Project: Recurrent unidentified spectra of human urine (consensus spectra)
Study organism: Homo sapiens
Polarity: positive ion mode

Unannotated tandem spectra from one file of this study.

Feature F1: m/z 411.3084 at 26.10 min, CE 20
strong (>30%): 411.308
weak (<5%): 411.184

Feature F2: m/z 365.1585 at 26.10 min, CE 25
strong (>30%): 365.158
medium (5-30%): 321.123 277.097 233.071 232.929 90.977
weak (<5%): 350.286 333.987 332.818 331.820 283.755 259.086 250.940 214.919 206.930 184.889 89.022 80.948

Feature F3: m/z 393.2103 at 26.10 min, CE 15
strong (>30%): 393.210

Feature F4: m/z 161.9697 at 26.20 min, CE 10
strong (>30%): 159.970 135.956 133.964 115.954 105.034
medium (5-30%): 139.056 134.060 126.153 120.960 100.943 98.989 94.871 74.096 51.032

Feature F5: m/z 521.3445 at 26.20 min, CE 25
strong (>30%): 521.345
medium (5-30%): 521.308
weak (<5%): 521.254

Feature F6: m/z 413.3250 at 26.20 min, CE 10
strong (>30%): 413.324
medium (5-30%): 178.227
weak (<5%): 352.908 332.659 291.881 193.180 113.149 112.842 61.897 60.982 57.071

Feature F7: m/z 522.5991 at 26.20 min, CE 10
strong (>30%): 522.598
weak (<5%): 517.155 490.546 480.775 440.717 422.726 375.661 334.725 247.035 196.956 178.227 121.985 107.132 105.968 85.097 56.009 50.075

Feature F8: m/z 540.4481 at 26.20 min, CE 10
strong (>30%): 540.448 523.420
medium (5-30%): 538.457 433.717 369.870 337.779 253.958 161.200 132.937 131.960 128.956 112.064 111.940 104.114 90.125 70.051
weak (<5%): 267.075 212.015

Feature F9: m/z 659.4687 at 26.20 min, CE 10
strong (>30%): 659.468
medium (5-30%): 637.807 296.861 246.983 201.109 173.078
weak (<5%): 581.392 499.732 250.721 205.002 151.035 138.932 112.090

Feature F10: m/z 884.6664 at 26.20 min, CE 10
strong (>30%): 884.667
medium (5-30%): 227.197
weak (<5%): 359.276 283.015

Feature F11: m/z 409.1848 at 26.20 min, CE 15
strong (>30%): 409.184
medium (5-30%): 344.797 340.864 220.935
weak (<5%): 386.798 385.990 382.352 368.865 345.816 326.822 278.894 138.014 134.947 112.906 107.967

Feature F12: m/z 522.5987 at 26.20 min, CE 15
strong (>30%): 522.598
weak (<5%): 517.979 513.026 512.988 507.371 477.372 427.314 400.831 347.801 315.832 315.303 265.723 214.910 193.158 141.135 136.158 132.877 58.963

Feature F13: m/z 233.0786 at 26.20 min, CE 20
strong (>30%): 233.079
medium (5-30%): 215.089 209.979 207.054 194.912 189.044 178.227 163.028 145.017 119.002 84.960
weak (<5%): 224.924 212.922 186.044 181.038 176.901 175.131 173.851

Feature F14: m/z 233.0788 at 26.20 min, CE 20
strong (>30%): 233.079
medium (5-30%): 230.070 212.922 207.054 204.054 181.038 178.226 163.028 137.012
weak (<5%): 222.761 216.975 212.820 207.870 186.044 161.012 96.922 84.960

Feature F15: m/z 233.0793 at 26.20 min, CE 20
strong (>30%): 233.080
medium (5-30%): 210.899 209.979 207.054 194.911 189.044 186.044 163.028 153.029 145.018 119.002 84.960
weak (<5%): 223.904 218.158 212.923 176.901 102.970 68.994

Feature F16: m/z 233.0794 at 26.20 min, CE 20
strong (>30%): 233.079
medium (5-30%): 212.923 210.900 207.055 195.910 194.911 189.044 186.044 163.028 145.018 119.002 96.922 84.960
weak (<5%): 219.127 202.806 196.973 187.884 154.021

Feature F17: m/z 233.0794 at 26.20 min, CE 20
strong (>30%): 233.079
medium (5-30%): 215.090 212.922 209.979 207.055 206.912 194.912 189.044 181.039 163.028 145.018 84.960
weak (<5%): 230.071 186.044 175.132 153.029 119.002 67.936

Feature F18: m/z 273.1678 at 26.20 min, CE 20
strong (>30%): 273.168
medium (5-30%): 228.999
weak (<5%): 253.965 226.998 221.270 220.038 204.945 178.227 105.143 88.991 85.933

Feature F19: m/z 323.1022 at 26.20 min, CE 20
strong (>30%): 300.870 278.100 277.854 277.096
medium (5-30%): 300.916 251.080 250.940
weak (<5%): 318.123 295.879 295.108 276.856 274.097 273.956 259.901 259.843 233.070 207.054 84.960

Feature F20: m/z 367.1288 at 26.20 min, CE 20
strong (>30%): 321.123
medium (5-30%): 107.967
weak (<5%): 343.880 325.965 311.946 298.119 282.907 279.868 277.095 274.870 236.094 220.935 178.229 166.850 159.130 90.977 80.948 79.059

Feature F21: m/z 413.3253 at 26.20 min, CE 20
strong (>30%): 413.324
weak (<5%): 391.672 348.826 334.772 316.207 294.792 293.929 286.715 282.906 274.181 274.165 232.893 141.942 104.849 99.930 90.977 80.948 69.910

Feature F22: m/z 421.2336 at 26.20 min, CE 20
strong (>30%): 421.233
medium (5-30%): 341.267 321.144
weak (<5%): 393.231 379.198 367.031 358.331 343.028 288.324 288.106 281.163 250.901 191.236 189.186 146.982 83.036 76.078 56.920

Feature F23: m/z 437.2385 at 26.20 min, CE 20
strong (>30%): 437.236
medium (5-30%): 288.922 220.934
weak (<5%): 372.819 320.984 198.889 180.002 99.965 90.977 80.075 73.010

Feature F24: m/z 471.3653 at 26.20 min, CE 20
strong (>30%): 471.366
medium (5-30%): 443.074 340.889 317.175 303.172
weak (<5%): 462.018 427.989 342.256 256.190 75.060 61.984

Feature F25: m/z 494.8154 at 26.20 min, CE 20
strong (>30%): 439.204
medium (5-30%): 489.807 471.795 426.800 408.789 383.141 381.802 363.790 283.264
weak (<5%): 494.814 453.788 439.238 341.657 327.079 318.146 201.904 93.960 66.052

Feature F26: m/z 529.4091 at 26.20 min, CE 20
strong (>30%): 529.409
medium (5-30%): 178.229
weak (<5%): 520.115 512.865 489.299 476.572 473.392 360.757 360.232 347.704 183.980 151.887 137.826 130.072 89.060 85.981 72.011 69.940

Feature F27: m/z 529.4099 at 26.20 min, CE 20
strong (>30%): 529.409
medium (5-30%): 178.229
weak (<5%): 499.404 488.572 326.665 224.169 184.965 173.941 162.979 117.970 80.959 69.933

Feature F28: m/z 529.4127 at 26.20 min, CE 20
strong (>30%): 529.409
medium (5-30%): 178.228
weak (<5%): 430.895 412.892 376.814 371.111 102.955 90.977 61.937 54.050

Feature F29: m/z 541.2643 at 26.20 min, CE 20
strong (>30%): 541.263
weak (<5%): 466.812 442.405 333.046 246.172 185.790 162.801 109.150 89.060 50.952

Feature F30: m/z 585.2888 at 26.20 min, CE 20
strong (>30%): 585.288
medium (5-30%): 566.189 372.231 342.079 337.250 294.930 288.923 261.277 252.278 242.170 110.056 100.899 72.880 59.972 58.029 50.969
weak (<5%): 245.832 212.889

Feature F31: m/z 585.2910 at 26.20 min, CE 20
strong (>30%): 585.289
medium (5-30%): 579.810 576.670 553.617 494.972 480.817 412.482 366.342 328.287 299.981 288.923 215.035 178.225 117.091 109.992 89.060
weak (<5%): 197.148 78.091

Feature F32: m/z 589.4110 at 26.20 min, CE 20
strong (>30%): 589.409
medium (5-30%): 333.851 321.008 290.141 230.225 91.093
weak (<5%): 525.795 445.208 231.241 112.148 99.925 88.013 87.881

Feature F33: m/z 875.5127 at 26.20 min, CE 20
strong (>30%): 875.509
medium (5-30%): 311.291 133.081 89.055
weak (<5%): 815.514 398.895 355.318 312.294 284.263 283.259 283.015 184.069 177.108 175.092 87.039 60.051

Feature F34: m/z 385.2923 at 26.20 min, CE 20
strong (>30%): 385.292
weak (<5%): 362.026 87.042

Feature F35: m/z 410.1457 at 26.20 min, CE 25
strong (>30%): 217.087 171.081
medium (5-30%): 391.999 323.973 278.038 234.114 233.116
weak (<5%): 388.245 387.151 382.016 293.084 260.026 250.202 245.170 215.948 194.066 159.117 141.019

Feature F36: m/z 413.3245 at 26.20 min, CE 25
strong (>30%): 413.324
weak (<5%): 372.166 364.706 343.802 302.263 283.810 282.903 278.690 273.699 257.753 251.899 250.900 193.785 90.977 85.892 80.948 72.963

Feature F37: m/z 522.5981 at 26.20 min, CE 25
strong (>30%): 522.598
weak (<5%): 518.518 488.093 468.832 393.749 392.323 339.309 271.878 238.097 234.220 183.802 178.783 161.066 133.861 85.960 74.931 65.914 57.009

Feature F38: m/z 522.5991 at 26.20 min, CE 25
strong (>30%): 522.598
weak (<5%): 467.263 465.381 449.249 387.058 351.126 307.236 307.040 295.700 211.239 178.227 177.820 155.177 106.083 95.010 90.977 84.947 80.948

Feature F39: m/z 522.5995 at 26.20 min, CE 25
strong (>30%): 522.598
weak (<5%): 494.141 457.224 447.990 427.324 366.269 325.141 323.709 281.966 279.727 271.839 236.240 159.964 125.111 90.977 87.938 51.045

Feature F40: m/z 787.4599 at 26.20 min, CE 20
strong (>30%): 787.459 184.072
medium (5-30%): 311.294
weak (<5%): 312.297 284.266 283.263 264.268 185.076 177.111 133.085 89.059

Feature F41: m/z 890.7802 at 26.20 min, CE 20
strong (>30%): 577.518 283.262 277.215 261.220 243.210
medium (5-30%): 599.503 589.482 573.487 551.503 355.069 339.289 317.247 313.273 264.268 184.072 163.147 133.085 89.059

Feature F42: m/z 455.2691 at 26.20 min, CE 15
strong (>30%): 455.269 315.149
medium (5-30%): 391.798 390.800 386.863 374.296 361.157 333.159 306.895 305.262 297.138 284.938 251.900 178.215 147.817 124.155 90.977 81.952

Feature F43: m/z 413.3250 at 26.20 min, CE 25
strong (>30%): 413.325
medium (5-30%): 251.900 80.948
weak (<5%): 400.807 349.133 344.799 269.805 231.759 208.927 155.988 132.092 124.014 98.865 90.977 81.957

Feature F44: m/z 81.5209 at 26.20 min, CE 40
strong (>30%): 56.965
weak (<5%): 79.018 74.976 70.013 54.034

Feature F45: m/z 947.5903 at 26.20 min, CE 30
strong (>30%): 947.590
medium (5-30%): 320.962 302.961 286.986
weak (<5%): 607.193 373.195 347.179 341.301 311.290 304.997 284.970 264.264 95.080 90.971 89.054 87.039 71.080 59.044

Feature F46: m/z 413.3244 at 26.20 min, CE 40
strong (>30%): 413.324
medium (5-30%): 84.960 80.948
weak (<5%): 408.900 402.796 355.737 347.113 333.190 303.701 292.838 203.005 195.909 105.014 60.914

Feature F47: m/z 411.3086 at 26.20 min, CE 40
strong (>30%): 411.308
medium (5-30%): 361.761 238.031 228.998 183.884 178.228 172.185 107.967 90.977 80.948
weak (<5%): 369.987 355.917 336.304 220.886 120.130 87.988 77.876 67.051

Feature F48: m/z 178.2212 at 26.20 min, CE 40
strong (>30%): 161.083 154.936 141.078 137.108 136.087 135.091 132.959 118.967 112.136 96.897 95.899 94.065 91.054 88.021 73.029 60.968

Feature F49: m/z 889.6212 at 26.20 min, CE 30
strong (>30%): 889.621
weak (<5%): 635.463 609.447 317.205 284.018 283.259 283.015 228.200 227.196 95.081 89.055 87.039 81.065

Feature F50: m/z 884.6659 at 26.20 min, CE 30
strong (>30%): 227.196
medium (5-30%): 283.015
weak (<5%): 228.200 89.055

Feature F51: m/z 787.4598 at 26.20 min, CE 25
strong (>30%): 787.457
medium (5-30%): 311.291
weak (<5%): 312.295 283.260 184.070 177.108 133.082 89.055 87.040 71.081

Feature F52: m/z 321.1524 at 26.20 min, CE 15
strong (>30%): 321.152
medium (5-30%): 184.889
weak (<5%): 252.876

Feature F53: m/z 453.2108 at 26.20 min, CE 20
strong (>30%): 453.211
weak (<5%): 453.349

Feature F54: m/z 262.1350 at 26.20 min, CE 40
strong (>30%): 262.134
weak (<5%): 84.960

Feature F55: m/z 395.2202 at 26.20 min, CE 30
strong (>30%): 331.178 313.167 189.005 185.010 174.990 173.010 170.995 158.995
medium (5-30%): 213.042 209.083 203.021 199.026 195.068 187.026 181.052 177.005 145.016 140.000

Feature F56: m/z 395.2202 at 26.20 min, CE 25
strong (>30%): 331.178 313.167 173.010 158.995
medium (5-30%): 354.194 349.188 332.181 314.170 209.083 199.026 195.068 189.005 187.026 185.010 181.052 177.005 174.990 170.995

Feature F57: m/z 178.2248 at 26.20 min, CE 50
strong (>30%): 132.958 96.896 91.054 68.942 55.934
medium (5-30%): 155.974 145.990 127.979 119.085 114.948 110.977 96.937 92.966 86.953 80.049 79.054 55.945 51.939

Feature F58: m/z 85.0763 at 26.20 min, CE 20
strong (>30%): 85.076
weak (<5%): 56.050

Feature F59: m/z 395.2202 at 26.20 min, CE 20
strong (>30%): 331.178 313.167
medium (5-30%): 372.204 354.194 349.188 332.181 314.170 209.083 173.010 158.995
weak (<5%): 395.216 355.197 355.070 195.068 189.005 187.026 185.010 170.995

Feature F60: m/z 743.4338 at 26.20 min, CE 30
strong (>30%): 743.433 375.214 374.202 373.198
medium (5-30%): 487.338 376.217 357.203 311.294 286.990 235.093 195.098 184.072 133.085 109.100 95.085 89.059 81.069 71.085
